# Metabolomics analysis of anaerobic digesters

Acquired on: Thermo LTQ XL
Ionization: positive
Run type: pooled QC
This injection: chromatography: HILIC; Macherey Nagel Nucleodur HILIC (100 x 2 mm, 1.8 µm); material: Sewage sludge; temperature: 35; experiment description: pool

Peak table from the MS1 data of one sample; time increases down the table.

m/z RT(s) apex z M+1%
74.096 6 2.2e5 - -
60.044 9 2.6e5 - -
81.987 9 1.8e4 - -
60.044 12 2.9e5 - -
171.149 13 1.5e5 - -
286.107 14 1.4e4 - -
130.159 15 3.2e5 - -
60.044 15 2.3e5 - -
74.096 15 2.3e5 - -
288.117 15 8.3e3 - -
60.044 16 2.9e5 - -
165.113 16 8.3e3 - -
74.096 18 2.4e5 - -
64.015 18 1.9e5 - -
60.044 19 3.4e5 - -
130.159 21 2.9e5 - -
260.933 21 1.6e5 - -
180.976 21 4.2e4 - -
277.960 21 2.2e4 - -
440.903 21 8.4e3 - -
74.096 23 2.1e5 - -
358.241 23 1.3e4 - -
79.989 24 3.3e5 - -
330.209 24 6.7e4 1 15
344.225 24 4.2e4 1 19
268.103 25 9.5e4 1 10
316.194 25 1.5e4 - -
164.110 28 2.2e5 1 3
171.149 28 1.2e5 - -
81.987 28 1.5e4 - -
262.929 29 1.6e4 - -
292.905 29 1.3e4 - -
149.023 29 9.5e3 - -
468.388 29 8.7e3 - -
60.044 32 2.8e5 - -
74.096 32 2.3e5 - -
391.284 32 1.6e4 1 24
268.218 32 1.0e4 - -
427.377 33 1.7e5 1 20
377.213 33 6.0e4 1 19
536.436 33 3.0e4 1 43
371.101 33 2.4e4 - -
481.275 33 1.8e4 1 35
251.046 34 2.4e4 - -
133.027 34 1.8e4 - -
127.111 34 1.7e4 - -
228.961 34 1.6e4 - -
130.159 36 3.2e5 - -
333.300 36 2.3e4 - -
372.274 36 1.2e4 - -
308.170 37 1.9e4 - -
74.096 38 2.0e5 - -
291.143 38 1.7e4 - -
81.987 38 1.6e4 - -
227.127 38 1.1e4 - -
249.206 39 1.4e4 - -
350.326 39 1.3e4 - -
540.533 39 1.3e4 1 57
568.565 39 1.2e4 - -
554.549 39 1.1e4 - -
319.284 39 1.1e4 - -
415.211 40 3.6e4 - -
233.175 40 1.5e4 - -
276.180 40 1.4e4 - -
336.311 40 8.3e3 - -
387.180 41 1.5e5 1 19
64.015 41 1.3e5 - -
404.206 41 7.4e4 1 20
235.154 41 2.1e4 - -
432.238 41 2.0e4 - -
474.248 41 1.7e4 - -
216.159 41 1.6e4 - -
291.216 41 1.5e4 - -
293.195 41 1.2e4 - -
159.043 41 1.3e4 - -
334.222 41 9.7e3 - -
124.087 41 9.7e3 - -
228.195 42 7.3e4 1 11
377.326 42 1.6e4 - -
363.310 42 1.3e4 - -
380.337 42 1.2e4 - -
235.190 42 9.7e3 - -
380.263 42 8.6e3 - -
221.174 43 3.3e4 - -
584.560 43 2.2e4 - -
570.544 43 1.9e4 - -
556.529 43 1.6e4 - -
279.216 43 1.6e4 - -
458.346 43 1.1e4 - -
207.159 44 3.4e5 1 5
224.185 44 3.3e4 - -
214.180 44 1.6e4 - -
452.394 44 8.9e3 - -
60.044 45 3.4e5 - -
144.982 45 1.0e5 - -
231.159 45 1.0e5 1 14
171.149 45 9.9e4 - -
324.238 45 5.7e4 1 15
191.127 45 5.5e4 - -
249.169 45 4.0e4 - -
243.170 45 3.9e4 - -
146.980 45 3.2e4 - -
438.378 45 2.3e4 - -
208.154 45 2.0e4 - -
173.117 45 1.6e4 - -
142.016 45 1.4e4 - -
289.201 45 1.1e4 - -
130.159 46 2.9e5 - -
115.075 46 1.2e5 - -
382.280 46 8.4e4 - -
440.321 46 4.9e4 - -
498.363 46 4.9e4 1 28
424.363 46 2.1e4 - -
81.988 46 1.3e4 - -
217.143 46 1.0e4 - -
271.190 46 9.2e3 - -
193.143 47 2.5e5 - -
500.378 47 1.9e5 - -
442.337 47 1.7e5 - -
295.226 47 9.2e4 - -
297.242 47 6.9e4 - -
237.169 47 6.7e4 - -
674.505 47 5.8e4 - -
526.430 47 4.4e4 - -
311.222 47 4.1e4 - -
273.167 47 2.8e4 - -
482.404 47 2.8e4 - -
272.258 48 1.3e5 - -
300.289 48 9.1e4 - -
556.405 48 6.5e4 1 22
244.190 48 5.8e4 - -
516.373 48 5.3e4 - -
672.489 48 4.3e4 - -
643.467 48 4.0e4 - -
328.196 48 3.6e4 - -
400.290 48 3.6e4 - -
356.264 48 3.5e4 - -
730.531 48 3.2e4 - -
339.238 48 2.8e4 - -
281.195 48 2.6e4 - -
551.896 48 2.4e4 - -
223.153 48 2.3e4 - -
268.097 48 2.2e4 - -
118.086 48 1.7e4 - -
616.446 48 1.4e4 - -
600.430 48 1.0e4 - -
325.072 48 9.2e3 - -
258.242 49 1.2e5 1 11
288.253 49 6.3e4 1 20
527.384 49 5.0e4 - -
614.446 49 4.1e4 2 76
267.180 49 2.2e4 - -
82.052 49 1.4e4 - -
286.108 49 1.4e4 - -
460.274 49 1.3e4 - -
194.723 49 1.2e4 - -
66.150 49 1.0e4 - -
406.202 50 2.6e5 1 28
165.109 50 3.2e4 - -
286.120 50 2.0e4 - -
372.259 50 1.6e4 - -
288.117 50 1.5e4 - -
630.442 50 1.5e4 - -
140.001 50 1.2e4 - -
164.106 50 1.1e4 - -
123.092 51 5.1e4 - -
101.071 51 1.2e4 - -
286.106 51 9.9e3 - -
358.367 52 2.1e4 - -
356.352 52 1.1e4 - -
74.096 52 1.4e5 - -
124.086 53 2.9e4 - -
88.063 53 2.8e4 - -
330.336 53 1.8e4 1 35
246.206 53 1.7e4 - -
334.295 53 1.4e4 - -
130.159 54 3.4e5 - -
123.091 54 9.0e4 - -
227.175 55 5.4e4 - -
328.320 55 1.2e4 - -
287.116 58 4.7e4 - -
74.096 59 2.2e5 1 4
286.118 59 1.4e4 - -
88.063 60 5.5e4 - -
83.060 60 4.8e4 - -
302.305 60 1.7e4 - -
442.337 60 8.4e3 - -
144.138 62 9.0e3 - -
90.060 63 1.8e4 - -
287.116 64 2.9e4 - -
114.091 64 2.3e4 - -
105.090 64 1.4e4 - -
458.347 64 9.2e3 - -
230.046 64 8.4e3 - -
394.352 71 9.3e3 - -
89.059 72 9.4e3 - -
74.096 73 1.4e5 - -
151.096 74 1.0e5 - -
127.050 76 2.1e4 - -
179.040 77 2.5e5 - -
